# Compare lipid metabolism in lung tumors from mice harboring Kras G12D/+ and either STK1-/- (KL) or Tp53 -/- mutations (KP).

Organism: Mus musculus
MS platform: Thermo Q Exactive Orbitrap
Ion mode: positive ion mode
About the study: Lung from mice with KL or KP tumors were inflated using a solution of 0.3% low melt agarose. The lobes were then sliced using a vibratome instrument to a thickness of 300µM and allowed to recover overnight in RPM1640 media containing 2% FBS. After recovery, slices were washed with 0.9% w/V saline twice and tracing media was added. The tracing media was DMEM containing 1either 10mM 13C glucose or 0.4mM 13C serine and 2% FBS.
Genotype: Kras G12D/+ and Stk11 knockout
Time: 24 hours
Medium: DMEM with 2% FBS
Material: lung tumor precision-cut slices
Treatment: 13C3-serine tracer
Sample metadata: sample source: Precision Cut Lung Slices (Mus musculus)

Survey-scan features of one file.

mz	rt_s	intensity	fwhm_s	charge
915.817	1003	7.0e5	13	-
841.728	1003	7.0e5	6	1
979.761	1003	2.6e6	13	1
861.801	1003	2.2e6	23	-
749.690	1003	7.3e5	16	-
994.733	1004	1.1e6	13	-
865.698	1004	8.9e5	8	-
907.851	1005	1.7e6	35	-
680.691	1005	4.3e6	8	-
909.857	1005	3.4e6	35	-
711.632	1005	3.0e6	14	1
864.694	1006	2.3e6	12	-
868.815	1006	2.2e6	22	-
865.769	1006	1.7e6	13	-
917.827	1006	8.4e5	10	-
866.808	1006	7.8e5	20	-
681.694	1006	5.2e6	8	-
993.730	1006	1.5e6	16	-
724.717	1006	7.5e5	8	-
830.732	1007	9.8e5	18	1
710.629	1007	6.2e6	13	-
747.684	1007	5.7e6	20	1
865.804	1007	2.3e6	16	-
1757.544	1007	1.3e6	12	-
914.812	1007	1.2e6	15	-
670.649	1007	1.2e6	6	-
864.767	1008	2.3e6	18	-
829.727	1008	1.6e6	23	-
1756.540	1009	1.6e6	12	-
864.800	1009	3.5e6	23	-
1048.833	1009	1.5e6	15	1
908.773	1009	1.3e6	7	-
915.682	1009	7.2e5	20	1
900.714	1010	1.6e6	9	-
933.810	1010	1.5e6	19	-
955.793	1011	5.1e6	23	1
867.811	1011	4.2e6	20	-
1018.785	1011	2.8e6	12	1
812.733	1011	1.3e6	8	1
936.838	1011	1.2e6	10	-
675.604	1011	8.2e5	7	-
840.795	1011	8.1e5	11	-
856.739	1011	2.1e6	24	1
908.854	1011	1.2e6	33	-
1760.492	1011	1.1e6	11	1
914.813	1011	1.0e6	21	-
505.498	1011	7.8e5	6	-
654.639	1011	7.5e5	6	-
522.524	1012	1.4e6	6	1
1755.537	1012	1.2e6	11	-
931.793	1012	8.3e5	16	-
954.790	1013	7.8e6	25	-
913.804	1013	2.5e6	30	-
899.711	1013	2.3e6	8	-
932.806	1013	2.3e6	16	-
964.867	1013	8.8e5	14	-
959.747	1013	8.8e5	8	-
929.833	1013	7.5e5	3	-
535.508	1014	8.4e5	13	-
725.693	1015	1.1e6	13	-
937.840	1016	8.1e5	17	-
815.699	1016	3.2e6	3	1
760.644	1016	2.9e6	10	-
813.684	1016	2.3e6	3	1
923.709	1016	2.2e6	14	1
823.757	1016	9.9e5	4	-
811.666	1016	9.1e5	10	1
901.717	1016	7.9e5	2	-
726.697	1016	7.3e5	17	-
642.618	1017	1.7e6	14	1
830.759	1017	4.6e6	20	-
761.648	1018	1.7e6	10	-
810.660	1019	1.0e6	12	-
946.843	1019	9.4e5	18	-
885.731	1019	8.8e5	13	-
1006.861	1019	7.2e5	6	-
882.781	1019	2.3e6	20	-
647.573	1019	2.3e6	19	1
722.665	1020	2.5e6	12	1
831.762	1020	2.3e6	23	1
889.768	1020	1.3e6	5	-
1782.556	1020	9.3e5	6	-
817.764	1020	8.9e5	3	1
890.779	1021	1.2e6	18	-
928.813	1021	1.0e6	18	-
888.765	1022	1.7e6	13	-
904.795	1022	5.1e6	23	-
941.827	1022	1.0e6	21	1
832.738	1023	4.0e6	30	1
687.627	1023	1.2e6	9	-
737.648	1024	3.2e6	12	-
549.487	1024	1.8e6	19	-
1653.481	1024	7.0e5	14	-
1731.538	1025	4.1e6	16	-
1733.544	1025	3.3e6	15	1
840.765	1025	2.0e6	6	1
1018.785	1025	1.4e6	6	-
1736.493	1025	2.2e6	16	1
895.715	1026	7.5e6	20	1
736.645	1026	6.2e6	14	-
577.519	1026	4.9e6	51	-
905.799	1026	2.9e6	19	-
857.760	1026	2.4e6	13	-
561.524	1026	1.9e6	24	-
1651.475	1026	1.0e6	9	-
889.800	1026	8.7e5	12	-
983.864	1026	7.9e5	5	-
601.519	1026	5.6e6	18	1
906.754	1026	3.4e6	30	1
688.602	1026	2.7e6	13	-
916.808	1026	2.6e6	17	1
743.637	1026	9.0e5	5	-
1739.503	1026	8.8e5	13	-
575.503	1027	5.6e6	21	1
1732.541	1027	4.5e6	17	-
1652.479	1027	9.7e5	12	-
562.527	1027	9.1e5	17	-
578.522	1028	2.3e6	48	-
689.606	1028	1.4e6	15	-
858.764	1028	1.4e6	12	-
841.725	1028	1.1e6	12	-
834.746	1028	9.8e5	23	-
738.651	1028	8.8e5	13	-
811.666	1028	7.3e5	7	1
698.629	1028	7.0e5	10	-
818.723	1029	3.9e6	16	1
1738.499	1029	1.8e6	14	-
742.634	1029	1.1e6	6	-
906.802	1029	9.6e5	14	-
919.815	1029	7.4e5	18	-
887.788	1029	7.8e6	23	-
797.732	1029	2.6e6	28	-
996.791	1029	2.3e6	25	-
746.665	1030	8.5e5	6	1
994.785	1031	6.4e6	28	-
648.506	1031	1.5e6	12	-
889.668	1031	1.2e6	18	-
855.743	1031	7.7e5	21	-
909.730	1031	3.7e6	17	-
523.472	1031	1.7e6	25	-
839.748	1031	1.4e6	12	-
550.491	1031	8.2e5	3	-
1068.349	1032	7.1e5	8	1
995.788	1033	4.8e6	27	-
647.503	1033	2.9e6	20	-
888.792	1033	2.7e6	24	-
910.735	1033	2.2e6	18	1
723.605	1033	1.9e6	16	-
573.487	1033	9.8e5	25	-
521.456	1033	7.6e5	6	-
873.695	1034	6.0e6	16	-
748.527	1034	9.2e5	9	1
701.622	1034	8.7e5	13	1
838.749	1034	1.5e6	9	-
890.670	1034	8.4e5	14	-
842.729	1034	7.3e5	16	-
949.725	1035	6.2e6	15	-
786.660	1035	1.7e6	15	1
1008.894	1035	1.4e6	41	-
914.780	1036	1.4e6	16	-
680.654	1036	9.2e5	7	-
724.608	1037	1.0e6	20	-
966.702	1037	1.0e6	14	-
899.709	1037	4.0e6	13	-
938.812	1037	1.0e6	36	-
950.728	1038	4.2e6	15	1
983.874	1038	8.4e5	16	-
1025.836	1038	3.9e6	21	1
915.784	1038	8.0e5	14	-
900.713	1039	2.2e6	14	-
965.699	1039	1.1e6	16	-
799.678	1039	2.9e6	26	-
1004.854	1039	7.8e5	25	-
936.800	1040	4.2e6	30	1
866.781	1040	1.5e6	10	-
915.741	1040	1.3e6	15	1
915.683	1040	7.4e5	16	1
722.665	1040	1.4e6	7	1
901.718	1040	8.8e5	11	-
995.748	1040	8.5e5	3	-
854.759	1041	2.1e6	17	1
856.739	1041	1.4e6	16	-
1009.898	1041	1.1e6	32	-
848.735	1041	7.1e5	6	1
1024.832	1041	4.6e6	29	-
800.682	1041	1.5e6	14	1
957.770	1041	9.0e5	14	-
815.700	1042	3.2e6	2	1
806.759	1042	2.5e6	17	1
813.684	1042	1.9e6	2	1
885.845	1042	7.8e5	14	-
879.811	1042	7.6e5	4	-
981.779	1043	7.3e5	14	-
1001.835	1044	1.7e6	31	-
857.741	1044	8.7e5	11	-
762.660	1045	2.6e6	15	1
954.811	1045	2.2e6	19	-
1428.389	1045	2.0e6	12	1
1003.772	1045	1.1e6	15	1
1006.859	1045	9.3e5	18	-
